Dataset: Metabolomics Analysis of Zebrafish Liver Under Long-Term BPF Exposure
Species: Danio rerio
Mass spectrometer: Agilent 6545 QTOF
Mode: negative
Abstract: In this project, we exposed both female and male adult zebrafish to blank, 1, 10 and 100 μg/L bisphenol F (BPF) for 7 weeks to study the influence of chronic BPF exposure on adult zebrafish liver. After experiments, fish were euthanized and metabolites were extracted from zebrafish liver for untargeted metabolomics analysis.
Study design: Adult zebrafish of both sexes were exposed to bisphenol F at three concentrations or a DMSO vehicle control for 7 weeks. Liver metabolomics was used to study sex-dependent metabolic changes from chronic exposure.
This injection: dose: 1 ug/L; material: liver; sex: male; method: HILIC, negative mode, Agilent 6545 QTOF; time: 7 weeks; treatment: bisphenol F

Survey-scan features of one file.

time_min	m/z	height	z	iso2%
0.28	265.0	2.6e2	-	-
0.31	491.0	2.9e2	-	-
0.33	325.0	2.8e2	-	-
0.39	246.0	2.8e2	-	-
0.64	279.9	3.2e2	-	-
0.66	256.2	3.2e2	-	-
0.72	339.2	3.0e2	-	-
0.76	105.9	3.0e2	-	-
0.77	101.0	3.2e2	-	-
0.81	150.0	2.8e2	-	-
0.97	169.1	3.1e2	-	-
1.07	918.6	3.1e2	-	-
1.11	768.4	3.0e2	-	-
1.19	966.0	3.0e2	-	-
1.24	150.0	2.7e2	-	-
1.39	107.9	3.1e2	-	-
1.40	513.2	3.3e2	-	-
1.44	562.9	2.5e2	-	-
1.54	272.9	3.1e2	-	-
1.70	850.6	3.0e2	-	-
1.72	764.5	3.3e2	-	-
1.75	818.5	3.1e2	-	-
1.75	276.9	3.1e2	-	-
1.79	966.0	3.0e2	-	-
1.84	171.1	3.3e2	-	-
1.92	256.2	3.4e2	-	-
1.92	210.9	2.9e2	-	-
1.94	106.0	2.6e2	-	-
2.00	125.9	3.3e2	-	-
2.07	83.0	2.6e2	-	-
2.15	256.2	3.2e2	-	-
2.17	284.3	3.3e2	-	-
2.20	171.1	2.8e2	-	-
2.37	106.0	3.0e2	-	-
2.40	966.0	2.6e2	-	-
2.42	150.0	3.3e2	-	-
2.61	966.0	3.1e2	-	-
2.65	284.3	3.0e2	-	-
2.81	256.2	3.4e2	-	-
2.85	312.1	3.0e2	-	-
2.95	284.3	3.1e2	-	-
2.96	81.0	2.7e2	-	-
2.98	195.9	3.0e2	-	-
3.00	339.2	2.6e2	-	-
3.01	171.1	2.7e2	-	-
3.24	105.9	3.2e2	-	-
3.24	485.1	2.4e2	-	-
3.28	400.1	3.1e2	-	-
3.33	339.2	3.3e2	-	-
3.34	256.2	3.3e2	-	-
3.41	359.0	3.1e2	-	-
3.49	147.0	3.0e2	-	-
3.51	85.0	3.1e2	-	-
3.51	256.2	3.0e2	-	-
3.51	966.0	2.7e2	-	-
3.54	81.0	3.1e2	-	-
3.64	105.9	3.0e2	-	-
3.68	195.9	2.8e2	-	-
3.76	190.0	2.8e2	-	-
3.92	174.0	2.8e2	-	-
3.96	173.0	2.7e2	-	-
3.97	105.9	2.7e2	-	-
3.99	85.0	3.3e2	-	-
4.07	184.1	3.2e2	-	-
4.11	123.9	3.2e2	-	-
4.27	232.9	3.2e2	-	-
4.27	208.9	2.6e2	-	-
4.31	136.0	2.5e2	-	-
4.36	272.9	3.2e2	-	-
4.37	105.9	2.9e2	-	-
4.39	325.2	3.3e2	-	-
4.47	258.9	2.7e2	-	-
4.49	182.1	2.7e2	-	-
4.51	105.9	2.7e2	-	-
4.52	173.0	2.9e2	-	-
4.64	209.0	3.1e2	-	-
4.65	89.0	3.0e2	-	-
4.67	263.1	3.2e2	-	-
4.67	102.1	2.6e2	-	-
4.74	92.0	2.4e2	-	-
4.79	209.0	2.7e2	-	-
4.80	258.9	3.1e2	-	-
4.84	101.1	3.2e2	-	-
4.85	105.0	3.1e2	-	-
4.85	138.0	3.1e2	-	-
4.97	212.1	2.9e2	-	-
4.99	113.0	2.9e2	-	-
5.05	157.1	3.1e2	-	-
5.20	187.1	3.2e2	-	-
5.20	325.2	2.8e2	-	-
5.47	195.9	3.0e2	-	-
5.50	130.0	3.3e2	-	-
5.58	101.1	2.6e2	-	-
5.60	348.1	3.1e2	-	-
5.62	185.0	3.3e2	-	-
5.75	216.0	2.6e2	-	-
5.77	173.1	3.3e2	-	-
5.85	311.2	3.3e2	-	-
5.85	362.0	3.2e2	-	-
5.85	85.0	2.8e2	-	-
6.00	191.1	3.3e2	-	-
6.05	101.1	2.7e2	-	-
6.31	215.1	2.6e2	-	-
6.38	121.0	3.3e2	-	-
6.44	157.1	3.1e2	-	-
6.44	88.0	3.1e2	-	-
6.46	143.1	3.1e2	-	-
6.51	143.1	2.9e2	-	-
6.54	103.0	3.1e2	-	-
6.63	101.1	2.6e2	-	-
6.64	89.0	2.8e2	-	-
6.66	123.0	2.6e2	-	-
6.69	121.0	2.8e2	-	-
6.71	81.0	3.1e2	-	-
6.71	368.0	2.9e2	-	-
6.98	165.0	2.7e2	-	-
7.01	143.1	3.2e2	-	-
7.03	121.0	3.0e2	-	-
7.04	173.0	2.6e2	-	-
7.22	497.0	3.0e2	-	-
7.22	272.9	2.7e2	-	-
7.24	173.0	3.2e2	-	-
7.27	177.0	2.7e2	-	-
7.51	191.0	3.1e2	-	-
7.57	222.0	3.3e2	-	-
7.64	272.9	3.0e2	-	-
7.72	560.9	2.7e2	-	-
7.85	143.1	3.2e2	-	-
7.95	293.2	3.2e2	-	-
8.07	157.1	2.5e2	-	-
8.09	272.9	3.1e2	-	-
8.09	267.0	3.0e2	-	-
8.25	744.1	3.4e2	-	-
8.25	87.0	3.0e2	-	-
8.32	293.2	3.2e2	-	-
8.32	155.0	3.0e2	-	-
8.52	294.9	2.4e2	-	-
8.67	143.1	3.3e2	-	-
8.90	157.1	3.0e2	-	-
9.01	228.9	2.8e2	-	-
9.15	97.0	2.7e2	-	-
9.18	143.1	2.8e2	-	-
9.20	293.2	3.3e2	-	-
9.25	81.0	2.3e2	-	-
9.40	188.9	2.6e2	-	-
9.46	166.1	2.6e2	-	-
9.61	188.9	2.5e2	-	-
9.63	166.1	2.5e2	-	-
9.94	143.1	2.9e2	-	-
9.94	174.0	2.9e2	-	-
9.98	81.0	2.9e2	-	-
9.99	238.9	3.2e2	-	-
10.09	107.9	2.9e2	-	-
10.18	81.0	2.8e2	-	-
10.19	560.9	2.7e2	-	-
10.31	87.0	2.7e2	-	-
10.37	81.0	2.7e2	-	-
10.44	107.9	2.7e2	-	-
10.47	174.0	3.0e2	-	-
10.67	85.0	3.1e2	-	-
10.84	107.9	2.6e2	-	-
11.00	81.0	2.4e2	-	-
11.25	250.0	3.2e2	-	-
11.30	143.1	2.6e2	-	-
11.42	81.0	2.6e2	-	-
11.58	560.9	2.6e2	-	-
11.62	115.1	3.3e2	-	-
11.75	116.9	2.8e2	-	-
11.87	560.9	2.7e2	-	-
11.90	143.1	2.8e2	-	-
12.03	123.9	2.2e2	-	-
12.33	339.9	3.3e2	-	-
12.46	107.9	2.5e2	-	-
12.51	250.0	2.8e2	-	-
12.66	107.9	3.2e2	-	-
12.66	89.0	3.0e2	-	-
12.68	97.0	2.7e2	-	-
12.68	85.0	2.4e2	-	-
12.73	250.0	2.4e2	-	-
12.80	339.9	3.0e2	-	-
12.91	89.0	2.9e2	-	-
12.94	115.1	2.9e2	-	-
12.96	85.0	2.8e2	-	-
12.96	143.1	2.6e2	-	-
12.99	107.9	2.5e2	-	-
13.01	81.0	3.2e2	-	-
13.28	97.0	3.3e2	-	-
13.29	115.1	3.2e2	-	-
13.43	293.2	3.1e2	-	-
13.57	96.0	3.2e2	-	-
13.74	96.0	2.7e2	-	-
13.79	81.0	2.6e2	-	-
14.04	115.1	2.7e2	-	-
14.39	133.0	2.8e2	-	-
14.62	115.1	2.6e2	-	-
14.67	97.0	2.7e2	-	-
14.85	293.2	3.0e2	-	-
15.02	133.0	2.5e2	-	-
15.08	97.0	2.6e2	-	-
15.13	123.9	3.0e2	-	-
15.37	96.0	3.1e2	-	-
15.58	293.2	3.1e2	-	-
15.58	123.9	2.7e2	-	-
15.71	96.0	2.9e2	-	-
15.96	123.9	2.6e2	-	-
16.14	246.0	3.0e2	-	-
16.31	325.0	3.2e2	-	-
16.31	103.0	3.2e2	-	-
16.31	85.0	2.7e2	-	-
16.33	265.0	2.7e2	-	-
16.43	196.0	3.0e2	-	-
16.45	179.0	2.8e2	-	-
16.50	246.0	2.9e2	-	-
16.56	491.0	2.9e2	-	-
16.98	85.0	2.6e2	-	-
17.13	491.0	2.9e2	-	-
17.26	196.0	3.3e2	-	-
17.33	246.0	3.1e2	-	-
17.58	95.0	3.2e2	-	-
17.61	957.0	2.3e2	-	-
17.70	491.0	3.1e2	-	-
17.71	246.0	2.8e2	-	-
17.90	95.0	2.9e2	-	-
18.05	281.0	3.3e2	-	-
18.05	325.0	2.9e2	-	-
18.06	183.0	3.0e2	-	-
18.41	325.0	2.8e2	-	-
18.58	491.0	3.3e2	-	-
18.66	325.0	2.8e2	-	-
18.76	957.0	2.6e2	-	-
18.78	491.0	2.6e2	-	-
18.80	95.0	2.9e2	-	-
18.86	265.0	2.5e2	-	-
18.98	957.0	2.6e2	-	-
19.06	325.0	2.5e2	-	-
19.15	196.0	3.1e2	-	-
19.15	183.0	2.5e2	-	-
19.37	325.0	2.9e2	-	-
19.42	85.0	2.5e2	-	-
19.85	196.0	3.3e2	-	-
19.88	325.0	2.6e2	-	-
20.08	95.0	2.8e2	-	-
20.12	281.0	3.2e2	-	-
20.12	325.0	3.0e2	-	-
20.17	265.0	3.0e2	-	-
20.37	246.0	3.3e2	-	-
20.48	196.0	3.3e2	-	-
20.55	246.0	3.2e2	-	-
20.73	325.0	2.8e2	-	-
20.85	491.0	3.2e2	-	-
20.87	957.0	3.0e2	-	-
20.87	85.0	2.7e2	-	-
21.00	325.0	2.6e2	-	-
21.28	85.0	3.2e2	-	-
21.33	246.0	2.6e2	-	-
21.45	196.0	3.0e2	-	-
21.55	957.0	2.3e2	-	-
21.62	325.0	2.6e2	-	-
21.78	95.0	2.9e2	-	-
21.83	196.0	3.1e2	-	-
21.90	246.0	2.4e2	-	-
22.00	325.0	3.2e2	-	-
22.08	246.0	3.2e2	-	-
22.22	491.0	3.3e2	-	-
22.27	495.0	3.2e2	-	-
22.30	196.0	3.0e2	-	-
22.40	957.0	2.5e2	-	-
22.43	325.0	2.9e2	-	-
22.48	491.0	3.1e2	-	-
22.62	95.0	3.2e2	-	-
22.64	129.0	2.6e2	-	-
22.70	246.0	3.2e2	-	-
22.92	491.0	3.1e2	-	-
22.95	265.0	3.3e2	-	-
22.97	325.0	2.8e2	-	-
23.25	491.0	3.0e2	-	-
23.27	196.0	3.2e2	-	-
23.44	95.0	2.9e2	-	-
23.47	325.0	3.2e2	-	-
23.79	265.0	2.4e2	-	-
23.80	246.0	2.7e2	-	-
